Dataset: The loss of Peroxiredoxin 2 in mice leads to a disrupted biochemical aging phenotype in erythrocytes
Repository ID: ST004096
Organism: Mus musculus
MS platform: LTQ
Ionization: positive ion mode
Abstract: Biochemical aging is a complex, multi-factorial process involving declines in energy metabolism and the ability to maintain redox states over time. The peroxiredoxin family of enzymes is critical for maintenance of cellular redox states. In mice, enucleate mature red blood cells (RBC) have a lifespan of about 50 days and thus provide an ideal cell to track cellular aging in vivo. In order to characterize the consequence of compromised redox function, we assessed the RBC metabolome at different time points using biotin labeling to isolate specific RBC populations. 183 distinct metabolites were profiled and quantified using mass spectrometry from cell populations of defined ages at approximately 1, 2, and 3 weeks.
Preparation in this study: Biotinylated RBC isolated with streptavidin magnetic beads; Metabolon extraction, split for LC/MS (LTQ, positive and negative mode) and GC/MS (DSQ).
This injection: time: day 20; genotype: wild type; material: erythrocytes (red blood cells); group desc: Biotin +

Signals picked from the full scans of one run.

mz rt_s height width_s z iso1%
311.3 319 1.9e5 2 1 26
852.7 319 1.1e5 4 - -
386.2 319 1.1e5 3 - -
458.1 319 9.8e4 2 - -
256.5 319 9.4e4 2 - -
273.4 319 1.2e5 3 - -
200.3 319 1.1e5 2 - -
792.3 320 1.0e5 12 1 68
418.5 320 1.2e5 6 - -
400.1 321 5.1e5 2 - -
405.3 321 2.4e5 2 1 28
290.1 321 2.1e5 2 1 28
381.3 321 1.0e5 4 - -
401.3 321 3.2e5 4 1 26
410.4 321 9.9e4 5 - -
396.1 322 9.6e5 3 1 29
344.2 322 1.0e5 2 - -
385.3 322 1.0e5 3 - -
550.7 323 2.0e5 2 1 54
380.1 323 1.7e5 2 - -
391.1 323 1.3e5 19 - -
288.1 323 9.5e4 3 - -
520.2 323 4.6e5 2 1 33
525.4 323 2.1e5 2 - -
304.1 323 2.0e5 2 - -
414.2 324 1.1e5 2 - -
214.3 324 1.8e5 2 1 26
348.1 324 1.2e5 2 1 37
805.6 324 1.0e5 6 1 48
782.5 324 9.0e4 5 1 54
472.1 325 6.8e5 2 1 31
102.2 325 4.1e5 25 1 10
477.4 325 2.6e5 2 - -
380.2 325 2.1e5 2 - -
400.1 325 1.3e5 2 - -
526.2 326 1.2e6 1 1 32
548.3 326 2.5e5 1 1 23
302.1 326 1.2e5 2 - -
444.1 326 1.1e5 3 - -
470.3 326 3.6e5 2 1 37
544.3 326 2.0e5 2 1 27
475.4 326 1.1e5 2 - -
720.5 326 9.3e4 8 1 56
502.1 327 1.5e6 2 1 30
524.3 327 2.9e5 2 - -
394.5 327 2.0e5 4 - -
450.2 327 9.3e4 2 - -
520.3 327 3.3e5 2 1 19
478.1 327 2.7e5 2 - -
542.4 327 1.4e5 2 1 31
365.4 327 1.4e5 3 - -
456.1 327 9.7e4 3 1 38
366.1 327 1.5e5 2 - -
722.5 327 1.4e5 2 1 47
431.3 327 1.4e5 4 - -
414.1 328 9.2e5 2 1 25
426.1 328 3.4e5 7 1 44
634.4 328 2.3e5 3 - -
411.8 328 1.6e5 11 - -
678.4 328 1.6e5 2 1 52
639.5 328 9.3e4 2 1 37
458.2 328 7.3e5 2 1 29
463.4 328 4.0e5 2 1 25
382.3 328 2.9e5 2 - -
546.4 328 2.5e5 2 1 40
590.4 328 2.5e5 2 1 33
318.1 328 2.2e5 3 - -
528.1 328 2.2e5 2 1 32
551.4 328 1.6e5 2 1 34
383.3 328 1.2e5 2 - -
595.4 328 1.0e5 2 1 36
507.4 328 2.0e5 2 1 28
370.2 328 1.9e5 2 1 26
307.0 329 1.5e6 2 1 18
365.9 329 4.9e5 2 - -
323.6 329 4.6e5 2 - -
329.3 329 4.3e5 2 - -
828.6 329 2.4e5 1 1 74
850.5 329 1.2e5 1 1 44
629.3 329 1.1e5 3 1 26
322.3 329 9.6e4 2 - -
470.2 329 7.2e5 1 1 36
475.4 329 1.5e5 1 - -
469.5 329 1.5e5 1 - -
413.6 329 1.3e5 2 - -
504.2 330 1.3e5 3 - -
302.1 330 1.1e5 2 - -
500.1 330 1.0e5 2 - -
411.3 330 1.4e5 5 - -
101.2 330 1.1e5 21 - -
496.3 331 4.3e5 2 1 25
427.4 331 2.5e5 2 - -
518.3 331 1.2e5 2 1 45
472.2 331 1.0e5 4 - -
428.2 331 7.6e5 2 1 34
362.1 331 3.8e5 3 1 25
425.4 331 2.7e5 2 - -
454.0 331 2.3e5 4 1 38
433.4 331 2.2e5 3 1 33
412.2 331 1.1e5 5 - -
434.3 331 9.0e4 3 - -
361.5 332 1.7e5 4 - -
367.3 332 1.4e5 3 - -
345.1 332 1.2e5 3 - -
722.3 332 1.2e5 2 - -
784.5 332 9.6e4 4 1 51
522.3 332 1.6e5 2 1 35
502.3 332 1.4e5 2 - -
530.2 333 7.1e5 2 1 30
480.1 333 5.7e5 3 1 33
768.6 333 3.4e5 2 1 54
816.6 333 3.2e5 2 1 60
834.6 333 3.1e5 2 1 79
469.4 333 2.7e5 3 1 30
544.4 333 2.7e5 2 1 27
806.5 333 2.6e5 2 1 40
812.4 333 2.6e5 5 1 51
680.0 333 2.3e5 2 1 66
663.4 333 1.9e5 3 1 45
332.1 333 1.6e5 2 1 35
837.6 333 1.5e5 2 - -
552.4 333 1.4e5 2 - -
794.6 333 1.1e5 3 1 58
766.5 333 1.1e5 2 - -
685.5 333 1.0e5 2 1 55
756.5 333 7.1e5 2 1 45
518.3 333 5.7e5 2 1 31
464.1 333 5.0e5 3 1 33
356.2 333 1.8e5 3 1 38
832.4 333 1.8e5 3 1 35
752.3 333 1.2e5 5 1 54
243.3 333 1.1e5 2 - -
790.3 333 1.0e5 3 1 60
413.3 333 8.9e4 4 - -
496.4 333 5.4e5 2 1 31
340.2 333 1.4e5 2 - -
385.4 333 9.0e4 2 - -
292.2 334 9.1e4 2 1 21
442.2 334 2.4e6 2 1 27
447.3 334 4.5e5 2 1 35
441.5 334 2.8e5 3 - -
483.9 334 1.4e5 2 1 32
425.3 334 1.3e5 2 - -
346.1 335 1.2e5 2 - -
270.3 335 9.0e4 2 1 31
810.5 335 9.2e4 4 - -
806.5 337 1.4e5 7 - -
734.5 337 1.6e6 6 1 38
703.4 337 2.8e5 4 1 43
456.2 338 5.9e6 2 1 27
461.4 338 9.0e5 2 1 28
439.2 338 5.7e5 2 1 31
497.9 338 1.5e5 3 1 22
498.1 339 9.7e4 4 1 34
731.5 339 9.8e4 5 - -
792.4 339 9.6e4 8 - -
752.5 340 1.3e5 3 1 48
330.1 340 1.3e5 2 1 24
417.3 341 1.8e5 6 1 41
826.8 341 1.3e5 2 - -
825.8 341 9.9e4 2 - -
824.6 341 9.6e4 1 1 23
419.2 342 1.2e5 6 1 38
781.8 342 1.9e5 2 - -
470.2 343 1.9e6 2 1 28
475.4 343 3.3e5 2 1 35
453.2 343 1.4e5 2 - -
815.5 343 1.1e5 7 1 59
732.5 343 1.1e5 4 - -
811.0 343 2.5e5 3 1 38
411.3 343 1.6e5 4 - -
826.4 343 1.0e5 2 1 26
394.5 344 1.4e5 12 - -
832.3 344 1.3e5 5 1 49
760.5 344 1.6e6 4 1 46
548.1 344 2.8e5 3 1 50
794.3 344 2.2e5 5 - -
524.5 344 1.2e5 2 1 25
790.3 345 4.4e5 3 1 45
795.4 345 1.2e5 4 - -
840.3 346 1.1e5 4 1 38
839.6 347 1.3e5 4 - -
440.1 347 2.0e5 2 1 40
839.4 347 9.0e4 4 - -
484.2 348 1.5e6 2 1 27
782.5 348 1.0e6 8 1 46
489.4 348 2.2e5 3 1 39
804.5 349 2.1e5 5 1 56
740.3 349 2.9e5 4 1 55
160.9 349 1.3e5 14 - -
370.1 351 3.1e5 2 1 22
181.0 351 9.8e4 9 - -
810.6 352 1.0e6 5 1 49
832.5 352 6.0e5 2 1 51
808.5 352 1.9e5 5 - -
809.8 353 2.7e5 3 - -
786.6 353 1.1e5 5 - -
768.4 353 2.7e5 6 1 39
498.2 353 1.7e5 3 1 45
391.1 354 2.6e6 2 1 23
